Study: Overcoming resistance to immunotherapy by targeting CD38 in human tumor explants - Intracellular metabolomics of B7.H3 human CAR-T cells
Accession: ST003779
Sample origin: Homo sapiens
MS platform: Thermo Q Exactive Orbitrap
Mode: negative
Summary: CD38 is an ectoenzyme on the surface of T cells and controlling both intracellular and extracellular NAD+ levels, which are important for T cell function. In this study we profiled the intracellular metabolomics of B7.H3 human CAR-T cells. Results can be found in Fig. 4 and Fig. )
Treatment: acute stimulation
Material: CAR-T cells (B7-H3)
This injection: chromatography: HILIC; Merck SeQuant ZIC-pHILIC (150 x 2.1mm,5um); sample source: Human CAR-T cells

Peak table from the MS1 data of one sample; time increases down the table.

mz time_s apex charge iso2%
96.969 693 1.2e6 - -
161.009 694 6.0e5 - -
185.045 694 2.3e5 - -
285.025 694 1.7e5 - -
289.067 695 9.6e5 - -
257.030 695 9.3e5 1 -
96.977 695 7.6e5 - -
245.030 695 5.9e5 - -
271.056 695 4.2e5 - -
206.030 695 2.5e5 - -
75.009 696 9.1e5 - -
275.040 696 4.9e5 - -
170.009 696 2.6e5 - -
72.993 696 2.4e5 - -
334.046 696 2.0e5 - -
178.982 697 1.4e6 - -
222.972 697 7.4e5 - -
334.010 697 6.9e5 - -
177.986 697 3.6e5 - -
263.021 697 2.7e5 - -
129.019 698 1.3e6 - -
235.045 698 7.6e5 - -
335.042 698 6.8e5 - -
282.993 698 3.7e5 - -
291.035 698 3.6e5 - -
365.016 698 3.2e5 - -
252.982 698 3.1e5 - -
378.927 698 2.5e5 - -
215.019 698 2.2e5 - -
221.975 698 2.1e5 - -
256.959 698 1.6e5 - -
299.953 700 4.2e5 - -
242.030 700 3.3e5 - -
301.948 700 1.7e5 - -
220.936 700 1.7e5 - -
344.073 701 4.2e5 1 -
88.988 702 1.2e6 - -
194.905 702 4.4e5 - -
272.882 702 2.3e5 - -
162.960 702 2.3e5 - -
246.025 703 4.5e5 - -
276.931 703 3.3e5 - -
451.072 703 2.9e5 1 -
367.051 703 2.0e5 - -
309.046 704 4.0e5 - -
183.041 704 3.1e5 - -
343.030 704 2.8e5 - -
291.087 704 2.8e5 - -
301.020 704 2.3e5 - -
194.939 704 1.6e5 - -
303.035 705 2.1e5 - -
154.998 705 2.0e5 - -
317.062 707 4.0e5 1 -
384.066 707 3.3e5 - -
227.030 707 2.6e5 - -
174.954 707 2.0e5 - -
461.057 707 1.9e5 - -
477.068 708 3.5e5 - -
221.030 708 2.8e5 - -
205.035 708 2.7e5 - -
381.078 708 1.9e5 - -
360.970 708 1.7e5 - -
305.051 709 1.2e6 1 -
336.898 709 5.1e5 1 11
372.970 709 1.9e5 - -
187.024 710 5.9e5 - -
269.014 710 5.8e5 - -
468.958 710 5.4e5 1 -
168.981 710 3.1e5 - -
231.014 710 3.1e5 - -
263.040 710 3.0e5 - -
398.967 710 2.2e5 - -
494.954 710 2.0e5 - -
416.977 710 2.0e5 - -
157.014 711 6.7e5 1 -
113.024 711 5.0e5 - -
204.014 711 4.3e5 - -
85.029 711 3.7e5 - -
262.952 711 3.6e5 - -
340.930 711 3.3e5 - -
174.004 711 2.7e5 - -
251.003 711 2.6e5 - -
166.975 711 2.2e5 - -
267.035 711 1.9e5 - -
235.026 711 1.8e5 - -
126.019 712 2.3e5 - -
150.962 714 3.1e5 - -
279.035 714 2.1e5 - -
301.067 715 4.0e5 - -
321.007 715 3.2e5 - -
432.985 715 1.7e5 - -
212.969 716 5.6e5 - -
303.999 716 4.1e5 - -
229.082 716 3.7e5 - -
199.953 716 3.1e5 - -
306.570 716 2.4e5 - -
301.995 716 1.8e5 - -
151.051 716 1.7e5 - -
262.025 716 1.7e5 - -
306.014 717 1.3e6 - -
361.022 717 2.5e5 - -
158.009 717 2.1e5 - -
420.900 717 2.1e5 - -
400.983 717 1.9e5 - -
245.010 717 1.8e5 - -
308.072 718 1.0e6 - -
611.146 718 8.4e5 1 12
131.998 718 8.2e5 - -
96.977 718 8.1e5 - -
233.010 718 5.4e5 - -
614.149 718 5.1e5 1 28
454.871 718 3.8e5 - -
149.954 718 3.3e5 - -
120.977 718 3.2e5 - -
211.975 718 2.9e5 - -
639.135 718 2.6e5 - -
277.000 718 2.6e5 - -
200.951 718 2.4e5 - -
594.925 718 2.4e5 - -
400.926 718 2.1e5 - -
320.006 718 2.0e5 - -
284.953 718 2.0e5 - -
144.945 718 1.8e5 - -
588.074 718 1.8e5 - -
300.913 719 1.3e6 - -
264.946 719 1.2e6 - -
226.932 719 1.1e6 - -
314.945 719 9.8e5 - -
211.971 719 9.5e5 - -
221.938 719 9.2e5 - -
202.941 719 6.6e5 - -
203.983 719 5.4e5 - -
128.968 719 5.0e5 - -
263.021 719 4.6e5 - -
212.976 719 4.0e5 - -
263.949 719 3.9e5 - -
289.000 719 3.1e5 - -
322.949 719 3.1e5 - -
402.925 719 2.8e5 - -
283.956 719 2.4e5 - -
306.925 719 2.3e5 - -
186.969 719 2.1e5 - -
261.005 719 2.1e5 - -
397.984 719 2.0e5 - -
308.953 719 1.9e5 - -
235.972 719 1.9e5 - -
342.923 719 1.9e5 - -
375.029 719 1.9e5 - -
201.968 719 1.9e5 - -
238.949 719 1.7e5 - -
114.984 721 5.1e5 - -
236.968 721 3.8e5 - -
244.972 721 3.2e5 - -
126.944 721 2.4e5 - -
216.939 721 2.3e5 - -
402.994 721 1.9e5 - -
166.965 721 1.7e5 - -
312.942 722 1.3e6 - -
271.938 722 1.2e6 1 -
138.987 722 1.2e6 - -
424.919 722 7.3e5 - -
349.915 722 6.3e5 - -
313.949 722 5.1e5 - -
191.965 722 3.6e5 - -
137.991 722 2.9e5 - -
504.943 722 1.7e5 - -
96.977 723 8.4e5 - -
272.935 723 7.3e5 - -
504.927 723 3.6e5 1 -
536.897 723 3.3e5 - -
440.893 723 2.3e5 - -
410.933 723 2.3e5 - -
332.956 723 1.8e5 - -
392.923 724 8.4e5 1 13
197.957 724 5.6e5 - -
470.900 724 5.3e5 1 -
648.875 724 4.0e5 - -
251.961 724 2.6e5 - -
664.849 724 2.1e5 - -
548.877 724 1.8e5 - -
315.945 724 1.7e5 - -
391.032 725 6.7e5 1 -
350.912 725 3.4e5 - -
390.036 725 2.2e5 - -
384.937 725 2.0e5 - -
334.924 725 1.7e5 - -
444.904 726 1.0e6 1 28
347.920 726 7.8e5 - -
391.927 726 4.3e5 - -
426.893 726 4.1e5 1 19
442.017 726 4.1e5 - -
443.907 726 3.0e5 - -
469.904 726 2.7e5 - -
244.929 726 2.1e5 - -
150.962 728 2.7e5 - -
208.937 730 3.3e5 - -
133.014 731 9.0e5 - -
118.942 731 7.7e5 - -
204.998 731 6.0e5 - -
262.953 731 3.6e5 - -
